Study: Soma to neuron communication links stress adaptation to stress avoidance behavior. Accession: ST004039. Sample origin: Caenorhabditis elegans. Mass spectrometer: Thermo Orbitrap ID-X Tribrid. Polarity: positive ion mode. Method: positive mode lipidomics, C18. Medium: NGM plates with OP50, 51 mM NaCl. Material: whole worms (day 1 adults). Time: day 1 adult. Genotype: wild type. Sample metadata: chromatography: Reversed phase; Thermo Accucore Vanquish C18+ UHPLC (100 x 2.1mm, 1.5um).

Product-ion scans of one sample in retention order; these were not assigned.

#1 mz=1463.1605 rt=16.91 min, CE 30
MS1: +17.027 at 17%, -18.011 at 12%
184.074 20, 251.924 6, 308.295 6, 309.209 5, 417.652 6, 532.122 6, 591.571 100, 592.579 12, 1020.951 6, 1092.403 6, 1349.900 6

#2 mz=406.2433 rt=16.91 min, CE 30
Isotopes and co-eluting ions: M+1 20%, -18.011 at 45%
72.968 79, 79.858 80, 80.157 82, 88.112 100, 88.499 75, 134.661 78, 148.156 77, 169.432 76

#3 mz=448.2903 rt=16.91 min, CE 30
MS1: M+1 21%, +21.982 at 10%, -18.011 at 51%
59.061 57, 79.848 24, 88.112 100, 97.462 23, 164.217 31, 164.945 30

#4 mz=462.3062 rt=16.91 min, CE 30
59.060 72, 88.112 100, 102.127 78, 376.947 65

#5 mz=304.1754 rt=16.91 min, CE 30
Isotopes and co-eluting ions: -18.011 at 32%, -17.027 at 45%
59.000 100, 81.056 88, 82.063 85, 180.137 80

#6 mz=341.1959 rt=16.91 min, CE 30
54.242 98, 55.757 88, 58.947 92, 228.692 100

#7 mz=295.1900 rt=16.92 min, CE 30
90.936 87, 120.859 92, 188.034 100

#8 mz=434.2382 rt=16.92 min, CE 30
59.060 62, 64.020 37, 88.112 100, 347.137 45

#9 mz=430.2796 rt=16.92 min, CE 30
83.459 24, 88.112 100, 102.140 31, 138.345 28, 263.161 29

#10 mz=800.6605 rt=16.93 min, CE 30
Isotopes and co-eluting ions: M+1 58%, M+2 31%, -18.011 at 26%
86.096 3, 126.990 3, 184.073 100, 250.252 13, 445.516 3, 602.591 3, 617.553 8, 659.590 6

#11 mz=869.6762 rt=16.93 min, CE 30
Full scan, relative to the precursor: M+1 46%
108.487 12, 123.748 13, 164.575 12, 184.073 100, 296.447 12, 816.074 13

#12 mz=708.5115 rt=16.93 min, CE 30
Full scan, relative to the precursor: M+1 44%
213.815 8, 250.786 9, 375.714 8, 439.203 17, 472.510 8, 495.265 89, 496.268 12, 501.910 7, 551.330 100, 552.336 11, 607.391 72, 608.397 10, 663.456 28

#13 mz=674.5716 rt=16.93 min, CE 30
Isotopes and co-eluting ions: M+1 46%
88.112 60, 107.086 45, 121.101 61, 122.834 49, 184.073 46, 218.857 54, 353.305 100, 355.324 49, 356.322 97, 357.327 85, 458.898 53, 482.705 47, 575.449 47

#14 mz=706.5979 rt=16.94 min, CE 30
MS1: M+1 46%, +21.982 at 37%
125.133 63, 217.023 65, 551.330 79, 607.382 100

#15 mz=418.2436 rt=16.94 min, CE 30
59.060 44, 74.096 43, 88.112 100, 102.128 39, 108.042 33

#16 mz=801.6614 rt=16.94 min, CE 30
184.073 100, 185.077 7, 250.253 7, 618.552 4, 729.024 4

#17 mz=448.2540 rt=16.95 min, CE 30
59.060 26, 72.085 16, 88.112 100, 189.920 18

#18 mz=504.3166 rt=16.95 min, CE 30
59.060 87, 88.112 100, 102.127 67, 264.723 45

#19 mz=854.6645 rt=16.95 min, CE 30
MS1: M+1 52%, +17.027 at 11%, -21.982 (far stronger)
94.964 5, 184.073 41, 185.077 1, 854.668 100

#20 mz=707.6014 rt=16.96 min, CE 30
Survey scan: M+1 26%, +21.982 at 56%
126.152 18, 495.267 93, 502.066 19, 551.326 100, 607.393 75, 649.614 17, 663.454 30

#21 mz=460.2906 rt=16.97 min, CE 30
59.060 46, 88.112 37, 119.085 31, 159.065 100, 383.317 90

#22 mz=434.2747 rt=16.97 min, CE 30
54.980 45, 88.112 100, 260.837 45, 406.313 43

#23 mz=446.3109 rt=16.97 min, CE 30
59.060 64, 77.001 42, 88.112 100, 246.123 45, 409.161 44

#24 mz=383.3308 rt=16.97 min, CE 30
58.076 18, 67.505 17, 67.584 17, 82.381 23, 85.507 18, 97.195 18, 211.982 19, 383.329 100

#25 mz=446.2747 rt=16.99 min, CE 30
59.060 50, 79.826 46, 88.112 100, 107.268 52, 125.823 44, 313.475 44, 436.398 43

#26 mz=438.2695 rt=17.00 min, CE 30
55.996 34, 57.999 27, 63.088 27, 92.107 28, 102.078 32, 130.175 26, 133.086 100, 177.112 28, 185.232 27, 239.149 61

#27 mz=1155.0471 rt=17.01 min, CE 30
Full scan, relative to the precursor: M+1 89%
133.150 96, 142.820 86, 198.075 89, 741.587 100

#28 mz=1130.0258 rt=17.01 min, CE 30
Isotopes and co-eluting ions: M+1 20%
123.117 51, 128.844 41, 173.081 100, 194.233 39, 202.107 46, 216.124 61, 285.182 66, 713.179 43, 904.701 40

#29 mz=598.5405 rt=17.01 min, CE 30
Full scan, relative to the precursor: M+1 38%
65.224 96, 72.810 89, 75.087 88, 112.385 100, 386.566 99, 424.664 96, 595.145 90

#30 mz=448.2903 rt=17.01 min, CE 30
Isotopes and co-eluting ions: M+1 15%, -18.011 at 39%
50.315 26, 72.609 30, 88.112 100, 102.128 30, 160.427 26, 245.802 27

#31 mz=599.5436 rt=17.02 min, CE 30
89.060 87, 100.834 75, 128.876 67, 133.086 100

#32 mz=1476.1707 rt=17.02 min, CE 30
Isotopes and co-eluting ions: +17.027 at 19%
327.292 50, 396.389 11, 467.051 15, 519.715 10, 591.568 14, 610.026 12, 617.587 100, 1301.716 11

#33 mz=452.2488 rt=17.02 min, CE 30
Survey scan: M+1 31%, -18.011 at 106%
87.947 37, 89.059 93, 133.086 54, 173.082 34, 239.151 54, 369.356 100, 370.364 44

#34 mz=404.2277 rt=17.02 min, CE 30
52.151 44, 76.619 42, 88.112 100, 90.255 44, 178.922 42, 258.771 46

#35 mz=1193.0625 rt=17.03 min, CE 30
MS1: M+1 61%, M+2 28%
141.370 81, 182.331 81, 208.688 92, 240.236 77, 485.658 100

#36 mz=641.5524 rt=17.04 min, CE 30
97.101 38, 107.086 38, 109.101 30, 111.118 25, 125.096 28, 135.117 31, 201.165 47, 267.210 36, 285.221 32, 339.291 39, 340.292 75, 341.295 100, 382.301 26, 606.545 58

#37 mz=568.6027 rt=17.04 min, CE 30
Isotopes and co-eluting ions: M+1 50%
65.575 80, 70.811 83, 122.994 95, 129.605 100, 243.401 78

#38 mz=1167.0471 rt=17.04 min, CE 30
145.012 81, 445.883 91, 973.453 90, 1141.399 100

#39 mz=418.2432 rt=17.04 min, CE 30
59.060 100, 81.083 59, 88.112 98, 113.079 65, 200.970 65, 293.079 66, 337.989 59

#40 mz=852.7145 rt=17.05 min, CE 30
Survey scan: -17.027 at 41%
119.086 32, 184.073 100, 185.077 27, 186.078 17, 370.070 5
